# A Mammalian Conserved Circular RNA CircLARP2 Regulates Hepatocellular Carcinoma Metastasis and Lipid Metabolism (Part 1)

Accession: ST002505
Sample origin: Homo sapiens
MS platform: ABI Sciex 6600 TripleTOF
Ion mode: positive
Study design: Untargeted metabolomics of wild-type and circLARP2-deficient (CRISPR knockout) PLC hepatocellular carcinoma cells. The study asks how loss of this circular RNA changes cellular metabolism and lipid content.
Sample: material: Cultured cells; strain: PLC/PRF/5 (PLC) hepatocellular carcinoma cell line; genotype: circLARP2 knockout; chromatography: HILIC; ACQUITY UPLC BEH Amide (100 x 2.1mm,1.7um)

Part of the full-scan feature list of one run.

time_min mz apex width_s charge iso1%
11.51 1454.0916 3.2e7 6 1 80
11.52 702.5411 1.2e9 8 1 44
11.52 752.5567 3.8e8 6 1 45
11.52 798.6331 8.4e7 11 1 46
11.52 758.5670 5.1e7 10 1 40
11.52 339.2886 4.9e7 8 1 25
11.52 846.6347 4.9e7 7 1 52
11.54 734.6037 4.1e8 8 1 45
11.54 728.5569 3.2e8 9 1 47
11.54 760.6190 1.3e8 10 - -
11.54 778.5725 1.1e8 7 1 53
11.54 864.6455 7.4e7 7 1 58
11.54 820.6193 4.5e7 8 1 58
11.54 587.5385 3.4e7 9 - -
11.59 762.5983 8.5e8 6 1 49
11.59 761.6233 6.6e7 11 - -
11.60 684.2008 3.2e7 6 1 63
11.62 785.6516 3.4e8 7 1 49
11.65 759.6359 1.8e8 7 1 36
11.70 788.6139 6.4e9 12 1 49
11.70 1576.2230 2.1e8 9 1 96
11.70 1602.2382 1.3e8 8 1 102
11.74 814.6295 2.3e9 14 1 52
11.79 811.6666 4.9e8 8 1 55
11.79 734.6041 9.5e7 8 1 41
11.79 810.5966 5.2e7 23 - -
11.81 770.5677 1.7e8 7 1 50
11.82 785.6519 2.8e8 7 1 47
11.82 629.5487 5.0e7 7 1 52
11.87 760.6195 3.0e8 9 1 49
11.87 798.6349 1.4e8 12 1 52
11.87 784.6193 3.6e7 9 - -
11.87 804.5887 3.2e7 6 1 52
11.88 836.6120 5.1e7 10 - -
11.96 840.6453 4.5e8 11 - -
11.96 548.5389 1.4e8 6 1 38
11.96 846.6351 1.3e8 8 1 55
11.96 776.6143 1.3e8 10 1 50
11.96 842.6520 7.6e7 11 1 18
11.96 778.5724 5.2e7 6 1 52
11.96 822.6344 4.6e7 8 - -
11.96 566.5494 3.4e7 7 1 44
11.99 841.6488 2.4e8 11 - -
11.99 796.6193 1.5e8 7 1 54
11.99 824.6503 4.9e7 20 - -
12.00 760.5827 8.6e7 26 - -
12.00 768.5497 3.2e7 10 1 46
12.05 746.5675 1.2e9 7 1 47
12.05 605.5488 5.0e8 7 1 42
12.05 802.6299 3.2e8 22 1 50
12.05 772.5827 1.6e8 8 1 48
12.05 786.6357 1.5e8 8 1 39
12.05 1492.1288 1.2e8 5 1 94
12.05 787.6676 6.9e7 7 1 46
12.05 716.5564 5.6e7 10 1 44
12.05 754.5726 5.4e7 11 1 44
12.05 631.5644 5.3e7 9 1 43
12.05 761.5870 3.9e7 28 - -
12.05 786.5976 3.8e7 30 - -
12.05 1337.8648 3.7e7 7 1 72
12.10 761.6523 7.5e7 6 1 51
12.11 1468.9224 5.4e7 7 1 83
12.12 848.6506 2.4e8 7 1 56
12.12 866.6613 5.3e7 10 1 56
12.18 799.6686 5.9e8 7 1 54
12.18 746.6039 2.7e8 8 1 47
12.20 821.6506 4.3e7 6 1 54
12.25 828.6456 1.4e8 9 1 54
12.27 772.6191 1.2e9 10 1 47
12.27 794.6014 7.6e7 9 1 48
12.27 822.6336 3.6e7 9 1 55
12.30 1197.7939 5.1e7 8 1 77
12.30 1175.8115 3.7e7 7 1 65
12.36 748.6192 9.1e8 9 1 48
12.36 770.6015 6.2e7 9 1 46
12.36 754.5725 5.4e7 7 1 51
12.36 565.5654 3.6e7 7 1 37
12.36 1171.7778 3.0e7 6 1 62
12.40 1134.7850 7.8e7 7 1 66
12.40 1156.7669 5.0e7 7 1 65
12.40 596.5961 4.0e7 7 1 39
12.41 774.6345 1.4e9 9 1 49
12.41 798.6348 1.9e8 8 1 38
12.41 806.6036 3.4e7 7 1 60
12.41 630.6167 3.1e7 7 1 50
12.42 772.5825 6.5e7 7 1 48
12.47 824.6504 7.5e7 10 1 54
12.48 796.6169 8.5e7 11 1 47
12.49 850.6662 1.1e8 9 1 54
12.56 704.5567 3.0e7 7 1 43
12.60 800.6502 5.6e8 7 1 49
12.60 730.5724 3.6e8 7 1 46
12.60 826.6657 5.4e7 7 1 50
12.60 589.5540 3.4e7 7 1 45
12.60 822.6323 3.3e7 8 1 49
12.60 752.5547 3.3e7 7 1 50
12.60 651.5519 3.0e7 5 1 43
12.64 994.7145 4.5e7 5 1 62
12.64 732.5803 4.2e7 8 - -
12.64 758.2199 3.7e7 6 1 74
12.65 954.7215 6.3e7 7 1 67
12.65 762.6350 6.2e7 8 1 51
12.65 603.4606 3.2e7 5 1 43
12.66 972.7322 1.3e8 7 1 62
12.66 630.6167 6.6e7 7 1 44
12.70 813.6817 6.3e9 9 1 53
12.70 790.6298 5.4e7 9 1 52
12.71 1626.3590 1.2e8 6 1 100
12.75 946.7166 4.6e7 7 1 62
12.75 1600.3443 3.2e7 7 1 122
12.78 756.5882 6.5e7 8 1 55
12.82 787.6663 1.8e9 9 1 50
12.83 816.6456 5.0e8 10 1 52
12.83 842.6609 3.9e8 14 1 55
12.83 809.6487 1.2e8 9 1 52
12.87 339.2887 6.0e7 7 1 25
12.87 617.5102 4.9e7 6 1 40
12.87 603.5334 4.6e7 6 1 45
12.88 868.6769 1.6e8 10 1 57
12.88 643.5257 9.1e7 5 1 42
12.88 638.5704 3.7e7 6 1 46
12.88 839.6985 3.4e7 9 1 53
12.88 838.6276 3.3e7 9 1 51
12.88 864.6428 3.2e7 14 1 56
12.94 835.6642 2.1e8 9 1 52
13.02 874.6666 3.0e7 9 1 56
13.03 642.5781 3.6e7 6 1 46
13.06 602.5857 6.9e7 7 1 48
13.09 832.6615 2.6e8 7 1 55
13.09 792.6689 2.4e8 6 1 54
13.09 810.6799 1.6e8 6 1 56
13.09 630.6167 1.2e8 6 1 45
13.09 576.5701 7.7e7 6 1 45
13.13 815.6977 4.5e8 7 1 53
13.17 628.6012 2.0e8 7 1 46
13.17 766.6536 1.4e8 6 1 50
13.17 604.6014 6.3e7 7 1 44
13.17 646.6118 5.6e7 7 1 48
13.17 837.6799 4.6e7 10 1 49
13.17 1361.8624 4.2e7 8 1 73
13.17 1339.8807 3.9e7 8 1 75
13.19 806.6460 1.4e8 7 1 52
13.19 784.6642 8.6e7 7 1 55
13.19 668.5937 6.5e7 7 1 47
13.19 876.6821 4.4e7 9 1 55
13.21 789.6825 1.4e8 8 1 50
13.22 602.5858 8.4e7 7 1 42
13.26 827.7006 1.2e8 8 1 57
13.27 849.6819 3.1e7 7 1 49
13.30 856.6772 3.1e7 10 1 52
13.32 800.6509 1.1e8 12 - -
13.32 826.6670 5.0e7 14 - -
13.33 801.6834 5.7e8 10 1 52
13.33 823.6652 1.3e8 10 1 51
13.37 1177.8277 3.9e7 7 1 70
13.42 1199.8095 1.0e8 7 1 71
13.43 776.6509 4.8e7 9 1 47
13.49 1136.8007 1.1e8 7 1 68
13.49 1158.7826 1.0e8 7 1 65
13.49 632.6326 4.8e7 8 1 46
13.49 1118.7904 3.9e7 7 1 66
13.52 802.6649 1.2e8 8 1 55
13.53 852.6830 4.0e7 14 1 56
13.59 616.6015 1.1e8 7 1 46
13.59 656.5940 6.4e7 6 1 44
13.64 590.5858 4.3e7 6 1 45
13.64 758.6039 3.3e7 11 1 48
13.66 822.6710 3.1e7 11 - -
13.68 820.6615 7.2e7 6 1 51
13.69 798.6795 3.3e7 7 1 54
13.71 780.6692 4.8e7 7 1 51
13.72 996.7299 9.2e7 6 1 58
13.74 577.5155 3.4e7 6 1 41
13.77 603.5309 3.2e7 7 1 39
13.78 974.7475 2.9e8 6 1 60
13.78 632.6324 1.4e8 7 1 47
13.78 956.7371 1.4e8 6 1 60
13.78 619.5259 6.5e7 5 1 42
13.78 579.5337 3.3e7 6 1 39
13.79 870.6921 3.4e8 7 1 56
13.79 841.7137 2.4e8 6 1 55
13.79 844.6771 1.4e8 13 1 56
13.79 896.7083 5.5e7 6 1 57
13.81 647.4570 1.0e9 7 1 45
13.86 815.6974 6.2e9 8 1 54
13.86 1630.3902 1.3e8 6 1 109
13.95 837.6796 3.7e8 12 1 54
13.95 853.6526 3.0e7 11 1 45
14.08 670.6092 2.3e8 8 1 48
14.08 1318.2306 4.8e7 7 1 93
14.09 630.6167 1.3e9 7 1 47
14.09 648.6273 3.6e8 7 1 47
14.09 612.6065 1.0e8 7 1 45
14.16 604.6012 5.0e8 7 1 44
14.16 622.6118 1.2e8 7 1 44
14.16 264.2679 1.2e8 10 - -
14.16 644.5938 5.9e7 7 1 43
14.16 586.5910 4.2e7 6 1 44
14.18 794.6846 5.1e8 7 1 53
14.18 834.6770 3.0e8 9 1 54
14.18 632.6298 2.4e8 11 1 45
14.18 829.7154 8.0e7 8 1 54
14.18 614.6220 3.9e7 7 1 41
14.20 812.6952 3.5e8 7 1 53
14.23 817.7134 1.2e8 10 1 51
14.29 630.6168 3.2e8 6 1 47
14.29 670.6093 1.3e8 6 1 49
14.29 648.6274 8.4e7 7 1 48
14.47 650.6434 5.8e7 8 1 49
14.52 624.6279 3.4e7 8 1 46
14.54 830.6968 3.3e7 10 1 53
14.59 644.6328 3.0e7 7 1 50
14.65 658.6093 8.0e7 8 1 47
14.69 618.6169 1.9e8 8 1 46
14.69 636.6274 5.4e7 8 1 46
14.72 898.7239 5.2e7 10 1 60
14.81 872.7082 8.9e7 11 1 56
14.81 647.5571 7.3e7 7 1 43
14.84 843.7298 5.6e7 9 1 53
15.06 658.6484 4.8e7 6 1 49
15.12 672.6250 1.6e8 11 1 47
15.14 632.6324 1.3e9 7 1 47
15.14 650.6429 3.7e8 7 1 46
15.14 614.6221 9.3e7 7 1 46
15.14 1322.2619 6.1e7 9 1 92
15.14 1300.2800 3.0e7 7 1 99
15.16 264.2680 1.1e8 7 1 20
15.47 652.6589 4.5e7 6 1 47
15.58 646.6482 4.1e7 7 1 49
15.67 900.7394 3.5e7 10 1 58
15.86 882.7309 1.3e8 7 1 67
15.87 636.6638 4.8e7 6 1 48
15.94 660.6636 1.0e8 6 1 49
15.94 678.6742 3.2e7 7 1 50
15.96 1373.9461 6.1e7 9 1 86
15.96 547.4709 5.4e7 11 1 39
15.96 1390.9731 3.9e7 9 1 85
16.04 1399.9619 6.8e7 10 1 86
16.04 575.5022 6.6e7 16 1 41
16.04 1416.9876 4.5e7 10 1 85
16.06 573.4865 5.0e7 10 1 40
16.12 1425.9768 4.4e7 8 1 88
16.12 1443.0036 3.3e7 7 1 90
16.26 969.8334 7.3e7 10 1 66
16.36 1401.9771 1.5e8 9 1 86
16.36 1419.0030 1.0e8 9 1 83
16.36 1423.9575 3.7e7 10 1 89
16.36 1375.9615 3.1e7 7 1 84
16.40 863.6885 6.3e8 5 1 68
16.40 880.7150 4.2e8 5 1 66
16.40 908.7464 4.1e8 7 1 66
16.40 575.5019 3.3e8 11 1 40
16.40 885.6709 3.5e7 6 1 67
16.40 547.4709 3.3e7 12 1 34
16.45 1427.9921 1.3e8 8 1 94
16.45 1445.0187 9.1e7 9 1 91
16.45 766.6897 5.5e7 6 1 52
16.45 794.7197 4.0e7 7 1 51
16.47 1449.9720 3.5e7 8 1 85
16.49 601.5175 1.5e8 11 1 45
16.49 792.7053 6.4e7 8 1 53
16.49 820.7362 5.0e7 10 1 53
16.51 1454.0081 5.0e7 8 1 94
16.52 818.7210 3.9e7 11 1 59
16.52 1471.0345 3.7e7 7 1 89
16.54 846.7520 3.2e7 12 1 61
16.57 1415.9923 3.9e7 8 1 87
16.57 589.5176 3.4e7 9 1 45
16.68 894.7524 3.3e7 6 1 63
16.68 922.7823 3.0e7 7 1 65
16.73 1403.9927 4.8e7 10 1 83
16.73 1421.0183 3.4e7 9 1 80
16.75 575.5019 1.7e8 9 1 42
16.75 1447.0341 9.5e7 9 1 88
16.75 1023.8802 4.0e7 7 1 69
16.76 603.5331 1.8e8 9 1 44
16.76 1430.0075 1.4e8 9 1 85
16.76 1451.9885 4.2e7 9 1 89
16.76 1475.0623 4.2e7 9 1 71
16.78 601.5175 7.6e7 9 1 45
16.81 1456.0233 7.8e7 7 1 91
16.81 1473.0500 4.9e7 9 1 92
16.90 794.7208 4.3e8 6 1 55
16.90 549.4865 1.7e8 8 1 37
16.90 521.4553 1.3e8 7 1 35
16.90 768.7054 9.8e7 5 1 48
16.90 495.4396 6.4e7 5 1 36
16.90 523.4716 5.6e7 7 1 34
16.90 799.6766 3.9e7 7 1 48
16.92 820.7363 5.6e8 7 1 57
16.92 848.7662 2.3e8 8 1 56
16.93 547.4709 7.2e7 8 1 37
16.93 825.6923 5.5e7 8 1 53
16.95 846.7521 3.1e8 10 1 60
16.97 874.7825 1.4e8 10 1 57
16.97 851.7079 3.8e7 7 1 64
17.03 872.7679 1.6e8 9 1 64
17.04 1458.0389 4.8e7 7 1 85
17.04 1432.0227 3.6e7 8 1 88
17.04 1406.0078 3.2e7 7 1 82
17.04 1475.0658 3.0e7 8 1 86
17.07 369.3506 1.8e8 5 1 31
17.07 922.7835 1.5e8 5 1 68
17.07 948.7998 1.1e8 5 1 68
17.07 714.6165 6.3e7 5 1 55
17.07 896.7679 4.1e7 5 1 65
17.09 808.7368 1.4e8 6 1 58
17.09 1051.9118 5.0e7 8 1 69
17.11 834.7522 2.3e8 6 1 58
17.11 563.5024 4.0e7 5 1 38
17.11 535.4710 3.8e7 5 1 40
17.11 589.5177 3.1e7 6 1 39
17.12 862.7819 9.4e7 7 1 54
17.14 860.7680 1.3e8 9 1 62
17.14 888.7985 5.4e7 8 1 61
17.18 886.7834 4.5e7 8 1 69
17.20 952.8279 4.1e7 6 1 63
17.21 898.7833 1.1e8 14 1 66
17.21 924.7991 1.1e8 6 1 69
17.25 877.8007 1.8e8 10 1 31
17.25 853.7236 1.0e8 10 1 52
17.25 827.7082 5.1e7 8 1 61
17.27 848.7676 2.2e9 7 1 59
17.27 822.7521 1.2e9 6 1 56
17.27 549.4865 6.6e8 6 1 37
17.27 575.5021 4.8e8 7 1 42
17.27 577.5178 3.7e8 7 1 41
17.27 603.5333 2.6e8 8 1 43
17.27 523.4711 2.2e8 6 1 36
17.27 796.7369 2.1e8 6 1 55
17.29 551.5025 9.6e7 7 1 37
17.32 874.7832 1.3e9 9 1 65
17.33 601.5176 1.4e8 7 1 45
17.34 900.7990 4.7e8 8 1 64
17.34 879.7392 7.2e7 11 1 59
17.38 928.8287 9.0e7 6 1 61
17.38 905.7549 4.3e7 7 1 61
17.39 1079.9432 3.7e7 6 1 71
17.40 926.8148 1.3e8 11 1 67
17.41 916.8290 5.9e7 9 1 61
17.41 1053.9278 3.4e7 6 1 67
17.42 867.7391 8.9e7 6 1 53
17.42 893.7546 4.9e7 7 1 64
17.42 841.7236 4.4e7 6 1 63
17.42 591.5332 3.4e7 7 1 38
17.43 862.7834 8.0e8 6 1 63
17.43 888.7990 4.5e8 7 1 66
17.43 836.7679 4.2e8 6 1 60
17.43 563.5022 1.9e8 6 1 40
17.43 589.5177 1.5e8 6 1 40
17.43 649.5175 8.0e7 5 1 48
17.43 810.7525 7.9e7 6 1 52
17.43 537.4868 6.0e7 6 1 41
17.43 535.5075 4.4e7 7 1 42
17.43 623.5019 4.1e7 5 1 48
17.45 906.7912 7.9e7 5 1 66
17.45 640.6012 6.2e7 5 1 48
17.45 1263.1693 4.8e7 5 1 99
17.47 369.3506 1.5e9 6 1 30
17.47 1237.1537 4.6e7 4 1 81
17.48 645.5566 4.2e7 6 1 43
17.50 952.8301 7.1e7 10 1 66
17.50 666.6169 6.4e7 4 1 50
17.50 978.8460 4.9e7 8 1 66
17.51 671.5722 8.3e7 3 1 51
17.52 914.8144 9.1e7 6 1 64
17.53 908.8101 1.1e8 4 1 75
17.53 907.7700 9.3e7 3 - -
17.53 563.5386 5.9e7 4 1 46
17.53 882.7918 3.9e7 4 1 66
17.53 537.5234 3.1e7 4 1 40
17.54 881.7545 1.0e8 4 1 44
17.55 930.8443 1.6e8 11 1 60
17.56 902.8145 2.2e9 8 1 64
17.58 603.5333 1.1e9 7 1 44
17.59 876.7989 3.7e9 7 1 62
17.59 577.5177 1.4e9 7 1 41
17.60 850.7835 1.7e9 7 1 60
17.60 551.5023 3.7e8 6 1 41
17.60 824.7683 2.7e8 7 1 60
17.66 928.8307 3.1e8 7 1 64
17.66 575.5022 9.3e7 13 1 41
17.66 744.6635 5.2e7 4 1 65
17.66 855.7398 3.1e7 11 1 65
17.66 908.7690 3.0e7 5 1 32
17.67 369.3508 2.5e8 5 1 28
17.67 629.5488 6.5e7 7 1 39
17.67 601.5178 3.6e7 10 1 44
17.69 954.8464 9.1e7 8 1 70
17.70 770.6793 4.4e7 4 1 58
17.71 890.8146 8.5e8 6 1 64
17.71 916.8305 4.9e8 6 1 67
17.71 864.7989 4.5e8 7 1 60
17.71 591.5336 2.2e8 7 1 41
17.71 617.5490 1.5e8 6 1 50
17.71 589.5541 1.1e8 7 1 48
17.71 838.7825 7.9e7 8 1 61
17.71 565.5179 7.4e7 8 1 38
17.71 895.7701 5.4e7 7 1 61
17.71 936.8364 4.5e7 8 1 67
